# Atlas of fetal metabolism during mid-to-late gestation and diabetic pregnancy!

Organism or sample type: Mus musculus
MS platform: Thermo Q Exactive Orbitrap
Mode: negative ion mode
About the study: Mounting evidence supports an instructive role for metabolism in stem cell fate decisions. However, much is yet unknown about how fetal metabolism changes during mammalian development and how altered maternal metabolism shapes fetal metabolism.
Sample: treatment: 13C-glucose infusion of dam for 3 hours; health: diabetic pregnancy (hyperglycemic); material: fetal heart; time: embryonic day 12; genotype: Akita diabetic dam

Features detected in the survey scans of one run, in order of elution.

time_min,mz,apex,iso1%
9.95,151.0366,2.6e4,-
9.95,643.1132,2.4e4,-
9.95,196.9273,2.2e4,-
9.95,198.9160,2.1e4,-
9.95,220.8982,2.1e4,-
9.95,272.0175,2.0e4,-
9.95,258.8904,1.9e4,-
9.95,215.0459,1.4e4,-
9.95,428.0139,1.4e4,-
9.95,240.8886,1.4e4,-
9.95,336.8858,1.2e4,-
9.95,171.9585,1.1e4,-
9.95,347.9859,1.0e4,-
9.95,246.0242,1.0e4,-
9.95,266.0659,9.8e3,-
10.00,288.0824,2.3e5,12
10.00,146.0441,1.9e5,-
10.00,190.0341,1.6e5,-
10.00,182.0080,1.4e5,-
10.00,122.9658,1.3e5,-
10.00,326.9790,1.0e5,-
10.00,156.9414,8.1e4,-
10.00,154.9733,6.0e4,-
10.00,140.9764,5.2e4,-
10.00,222.9135,4.0e4,-
10.00,184.9331,3.0e4,-
10.00,204.9117,2.9e4,-
10.00,290.0279,2.6e4,-
10.00,310.0645,2.4e4,-
10.00,142.9791,2.4e4,-
10.00,307.9938,2.3e4,-
10.00,176.9405,2.2e4,-
10.00,187.0231,2.0e4,-
10.00,235.9522,1.9e4,-
10.00,167.9425,1.7e4,-
10.00,180.9565,1.6e4,-
10.00,250.9464,1.5e4,-
10.00,174.9161,1.3e4,-
10.00,294.9027,1.2e4,-
10.00,244.9044,1.2e4,-
10.00,237.0390,1.1e4,-
10.06,338.0646,1.4e5,-
10.06,182.9557,1.3e5,-
10.06,217.0702,8.0e4,-
10.06,168.9794,4.9e4,-
10.06,222.9981,3.5e4,-
10.06,154.0127,2.2e4,-
10.06,205.0130,2.0e4,-
10.06,178.0130,1.3e4,-
10.06,286.9674,1.2e4,-
10.06,240.1422,1.0e4,-
10.12,271.0559,1.6e5,-
10.12,655.1059,1.5e5,24
10.12,236.0220,1.5e5,-
10.12,753.0809,5.4e4,24
10.12,313.0025,5.1e4,-
10.12,677.0878,4.3e4,-
10.12,251.0549,3.5e4,-
10.12,211.9949,3.2e4,-
10.12,311.0482,2.9e4,-
10.12,671.0759,2.5e4,-
10.12,237.1329,9.3e3,-
10.18,165.0387,2.4e5,6
10.18,709.1143,1.8e5,-
10.18,731.0983,1.4e5,23
10.18,306.0655,7.8e4,-
10.18,649.0929,7.2e4,35
10.18,667.0609,5.6e4,49
10.18,822.2289,5.4e4,32
10.18,156.0033,5.0e4,-
10.18,70.3481,3.1e4,-
10.18,144.0284,2.8e4,-
10.18,682.1093,2.6e4,-
10.18,711.1158,2.1e4,-
10.18,844.2098,2.0e4,-
10.18,139.0383,1.9e4,-
10.18,829.0687,1.7e4,-
10.18,747.0655,1.6e4,-
10.18,249.0029,1.5e4,-
10.18,231.0045,1.5e4,-
10.18,187.0958,1.3e4,-
10.18,155.0697,1.2e4,-
10.18,248.0787,1.1e4,-
10.18,72.9681,9.1e3,-
10.18,142.9943,9.0e3,-
10.23,320.0606,6.1e4,30
10.23,262.9520,5.6e4,-
10.23,745.1012,4.5e4,-
10.23,287.9519,4.3e4,-
10.23,293.5325,3.1e4,-
10.23,184.9680,3.1e4,-
10.23,182.8952,2.8e4,-
10.23,275.0868,2.6e4,-
10.23,154.0239,2.1e4,-
10.23,99.9878,2.0e4,-
10.23,198.0139,1.8e4,-
10.23,112.0136,1.6e4,-
10.23,213.1845,1.6e4,-
10.23,300.0118,1.4e4,-
10.23,348.9147,1.4e4,-
10.29,210.9707,2.3e5,-
10.29,220.9380,2.2e5,-
10.29,588.0718,2.1e5,21
10.29,288.9483,1.5e5,-
10.29,300.0744,1.1e5,-
10.29,714.2408,8.9e4,32
10.29,150.9606,8.4e4,-
10.29,209.9743,6.4e4,-
10.29,208.9451,6.2e4,-
10.29,270.9377,6.0e4,-
10.29,144.9438,4.3e4,-
10.29,128.9788,3.8e4,-
10.29,128.9662,3.7e4,-
10.29,171.9089,3.5e4,-
10.29,132.9932,3.2e4,-
10.29,178.9815,3.2e4,-
10.29,278.0303,3.2e4,-
10.29,353.0026,3.0e4,-
10.29,366.9250,2.9e4,-
10.29,184.9365,2.8e4,-
10.29,554.1198,2.7e4,-
10.29,230.9273,2.6e4,-
10.29,216.9327,2.6e4,-
10.29,736.2235,2.6e4,-
10.29,112.9863,2.3e4,-
10.29,535.0813,2.3e4,-
10.29,202.9399,2.2e4,-
10.29,254.9802,1.9e4,-
10.29,269.9414,1.8e4,-
10.29,150.9867,1.7e4,-
10.29,289.9479,1.5e4,-
10.29,148.9655,1.3e4,-
10.29,168.9587,1.2e4,-
10.34,186.9633,2.3e5,-
10.34,282.0817,1.0e5,-
10.34,610.1099,9.7e4,-
10.34,201.1342,7.4e4,-
10.34,88.9833,6.7e4,-
10.34,710.1166,4.7e4,-
10.34,88.9758,3.1e4,-
10.34,304.5515,2.9e4,-
10.34,228.9197,2.8e4,-
10.34,88.9745,2.4e4,-
10.34,812.2115,2.2e4,-
10.34,126.9422,1.7e4,-
10.34,89.0082,1.6e4,-
10.34,230.9112,1.5e4,-
10.34,224.9100,1.5e4,-
10.40,208.9358,2.1e5,-
10.40,182.9542,1.2e5,-
10.40,261.0716,7.8e4,-
10.40,88.9954,7.7e4,-
10.40,290.0538,7.1e4,-
10.40,234.0030,6.7e4,-
10.40,201.0389,4.4e4,-
10.40,230.9179,3.3e4,-
10.40,96.9543,2.1e4,-
10.40,252.8998,2.1e4,-
10.40,198.0029,2.1e4,-
10.40,204.9970,2.0e4,-
10.40,298.9154,1.9e4,-
10.40,190.0127,1.5e4,-
10.45,264.9412,1.7e5,-
10.45,169.9835,8.0e4,-
10.45,136.9507,5.6e4,-
10.45,180.9797,5.3e4,-
10.45,184.9514,3.9e4,-
10.45,247.0557,3.8e4,-
10.45,246.0606,3.2e4,-
10.45,256.9692,3.2e4,-
10.45,186.9541,2.0e4,-
10.45,395.0858,2.0e4,-
10.45,328.8847,2.0e4,-
10.45,99.0069,1.6e4,-
10.45,190.1434,1.2e4,-
10.45,218.9125,1.2e4,-
10.45,221.1167,9.2e3,-
10.51,298.0258,2.2e5,-
10.51,308.0465,1.6e5,7
10.51,174.9357,1.5e5,-
10.51,314.8752,8.4e4,-
10.51,336.8570,7.3e4,-
10.51,238.8901,7.0e4,-
10.51,152.9158,6.5e4,-
10.51,196.9300,6.2e4,-
10.51,218.9036,5.8e4,-
10.51,320.0074,5.2e4,-
10.51,232.8819,5.1e4,-
10.51,406.0127,4.4e4,-
10.51,97.9578,4.0e4,-
10.51,180.9411,3.9e4,-
10.51,134.9142,3.7e4,-
10.51,341.9891,3.4e4,-
10.51,298.0351,3.2e4,-
10.51,427.9938,3.2e4,-
10.51,96.9617,3.1e4,-
10.51,120.9361,2.6e4,-
10.51,252.9136,2.5e4,-
10.51,222.0402,2.4e4,-
10.51,174.9068,2.4e4,-
10.51,232.8732,2.3e4,-
10.51,176.9310,2.1e4,-
10.51,411.1454,2.1e4,-
10.51,254.8552,2.1e4,-
10.51,254.9024,1.3e4,-
10.56,155.0081,1.1e5,10
10.56,254.9898,9.5e4,-
10.56,270.9242,5.0e4,-
10.56,260.8720,4.4e4,-
10.56,136.9383,3.6e4,-
10.56,182.9802,3.1e4,-
10.56,336.8666,2.6e4,-
10.56,254.8644,2.3e4,-
10.56,222.0141,1.8e4,-
10.56,202.9227,1.7e4,-
10.56,261.0100,1.4e4,-
10.56,100.0387,1.1e4,-
10.62,158.9328,1.7e5,-
10.62,216.9172,1.0e5,-
10.62,203.0545,8.0e4,-
10.62,224.9050,7.0e4,-
10.62,224.0186,6.1e4,-
10.62,238.8994,5.4e4,-
10.62,158.0078,4.1e4,-
10.62,192.9084,3.8e4,-
10.62,86.0231,3.6e4,-
10.62,330.0282,3.0e4,-
10.62,286.0023,2.2e4,-
10.62,320.0170,1.7e4,-
10.62,258.8808,1.7e4,-
10.62,240.8791,1.6e4,-
10.62,200.0018,1.6e4,-
10.62,236.9105,1.5e4,-
10.62,163.0233,1.2e4,-
10.67,143.9138,5.1e4,-
10.67,260.8817,2.6e4,-
10.67,264.8977,2.3e4,-
10.67,307.9843,2.3e4,-
10.74,136.0135,1.1e5,-
10.74,111.0071,6.1e4,-
10.74,130.0210,6.0e4,-
10.74,237.0390,5.1e4,-
10.74,181.0129,2.8e4,-
10.74,176.0179,2.2e4,-
10.74,219.0496,2.1e4,-
10.74,131.0243,2.0e4,-
10.74,139.0053,1.9e4,-
10.74,442.0149,1.8e4,-
10.74,354.0594,1.4e4,-
10.74,254.8737,1.1e4,-
10.79,154.0604,1.5e5,-
10.79,604.0669,1.1e5,39
10.79,182.9921,7.3e4,-
10.79,187.0231,6.4e4,-
10.79,482.9587,2.6e4,-
10.79,262.0557,2.5e4,-
10.79,607.0766,2.5e4,47
10.79,610.0868,2.4e4,-
10.79,626.0491,2.2e4,-
10.79,230.9622,1.5e4,-
10.79,125.0227,1.5e4,-
10.79,366.0244,1.5e4,-
10.79,127.0384,1.3e4,-
10.79,343.0618,1.2e4,-
10.79,458.0852,1.2e4,-
10.79,166.0286,9.0e3,-
10.85,183.0273,6.7e4,-
10.85,94.9913,6.2e4,-
10.85,136.9604,6.0e4,-
10.85,174.9454,4.2e4,-
10.85,152.9253,3.6e4,-
10.85,194.9447,3.6e4,-
10.85,238.9100,2.5e4,-
10.85,163.0134,2.4e4,-
10.85,207.0030,2.4e4,-
10.85,185.0257,2.1e4,-
10.85,202.9324,1.7e4,-
10.85,220.8982,1.3e4,-
10.85,198.9159,1.3e4,-
10.85,99.0063,9.6e3,-
10.85,215.0910,9.6e3,-
10.91,118.9498,1.0e5,-
10.91,182.9300,5.1e4,-
10.91,157.0126,4.6e4,-
10.91,139.9972,3.8e4,-
10.91,154.9637,3.4e4,-
10.91,180.9506,3.2e4,-
10.91,176.9406,3.1e4,-
10.91,260.8909,2.7e4,-
10.91,190.9972,2.7e4,-
10.91,184.9361,1.9e4,-
10.91,176.0424,1.4e4,-
10.91,235.1802,1.1e4,-
10.91,288.8852,1.1e4,-
10.91,134.9238,1.0e4,-
10.91,179.0084,9.9e3,-
10.91,214.9381,9.0e3,-
10.96,158.9423,1.3e5,-
10.96,224.9143,1.0e5,-
10.96,222.9135,8.4e4,-
10.96,192.9179,4.9e4,-
10.96,183.0305,2.6e4,-
10.96,167.9425,2.3e4,-
10.96,347.9860,2.0e4,-
10.96,280.8718,1.7e4,-
10.96,300.8833,1.3e4,-
10.96,280.8808,1.2e4,-
10.96,272.9206,1.2e4,-
10.96,253.0851,1.2e4,-
10.96,133.0166,9.7e3,-
10.96,145.9818,9.7e3,-
10.96,282.9048,9.5e3,-
11.02,183.0027,2.2e5,-
11.02,139.0132,1.9e5,-
11.02,216.9269,4.6e4,-
11.02,264.9071,3.8e4,-
11.02,307.9937,3.0e4,-
11.02,258.8903,2.8e4,-
11.02,162.9589,2.5e4,-
11.02,196.9272,2.2e4,-
11.02,174.9162,2.1e4,-
11.02,240.8885,2.0e4,-
11.02,262.9067,1.9e4,-
11.02,95.0234,1.6e4,-
11.02,236.9200,1.6e4,-
11.02,128.0700,1.6e4,-
11.02,104.0336,1.1e4,-
11.02,428.0141,1.1e4,-
11.02,190.9172,9.8e3,-
11.02,266.0368,9.3e3,-
11.08,304.0771,5.8e4,-
11.08,182.8966,5.3e4,-
11.08,189.1230,2.9e4,-
11.08,173.9560,2.6e4,-
11.08,205.0336,1.3e4,-
11.08,326.0587,1.1e4,-
11.08,184.9937,1.0e4,-
11.08,155.0640,9.4e3,-
11.13,304.0595,9.6e4,-
11.13,286.0118,5.2e4,-
11.13,215.0458,2.8e4,-
11.13,326.0408,1.6e4,-
11.13,330.0377,1.5e4,-
11.13,174.9529,1.4e4,-
11.13,127.0496,1.0e4,-
11.13,231.9985,9.2e3,-
11.19,172.9563,2.2e5,-
11.19,170.9952,1.1e5,-
11.19,308.0560,8.1e4,-
11.19,171.0732,3.8e4,-
11.19,462.0645,2.6e4,-
11.19,305.0465,2.0e4,-
11.19,161.0916,2.0e4,-
11.19,184.9360,1.9e4,-
11.19,285.1532,1.7e4,-
11.19,215.0634,1.7e4,-
11.19,178.0243,1.5e4,-
11.19,205.0493,1.4e4,-
11.19,328.0568,1.3e4,-
11.19,336.9925,1.0e4,-
11.24,422.0856,5.5e4,-
11.24,251.0399,3.4e4,-
11.24,184.9869,3.4e4,-
11.24,154.9455,3.0e4,-
11.24,198.0139,2.9e4,-
11.24,232.9233,1.8e4,-
11.24,126.0292,1.8e4,-
11.24,273.0220,1.5e4,-
11.24,271.0212,1.4e4,-
11.24,343.0094,1.4e4,-
11.24,189.0715,1.4e4,-
11.24,99.0066,1.3e4,-
11.24,277.0379,1.2e4,-
11.24,371.9637,9.4e3,-
11.24,327.9834,9.2e3,-
11.30,161.0074,1.2e5,-
11.30,228.9304,1.0e5,-
11.30,244.9044,2.9e4,-
11.30,209.0889,1.4e4,-
11.30,312.9006,1.2e4,-
11.30,240.0210,1.1e4,-
11.36,312.0097,4.8e4,29
11.36,223.0231,4.5e4,-
11.36,316.0432,1.7e4,-
11.36,197.0077,1.3e4,-
11.36,355.0961,1.2e4,-
11.36,330.8786,1.2e4,-
11.36,312.9128,1.2e4,-
11.36,142.9614,1.1e4,-
11.42,239.8700,1.7e5,-
11.42,242.8715,1.6e5,-
11.42,236.8690,1.6e5,-
11.42,162.8917,1.1e5,-
11.42,182.9346,9.3e4,-
11.42,160.8910,9.2e4,-
11.42,159.8922,8.1e4,-
11.42,156.8931,7.0e4,-
11.42,164.8937,5.1e4,-
11.42,161.8923,4.6e4,-
11.42,158.8914,4.4e4,-
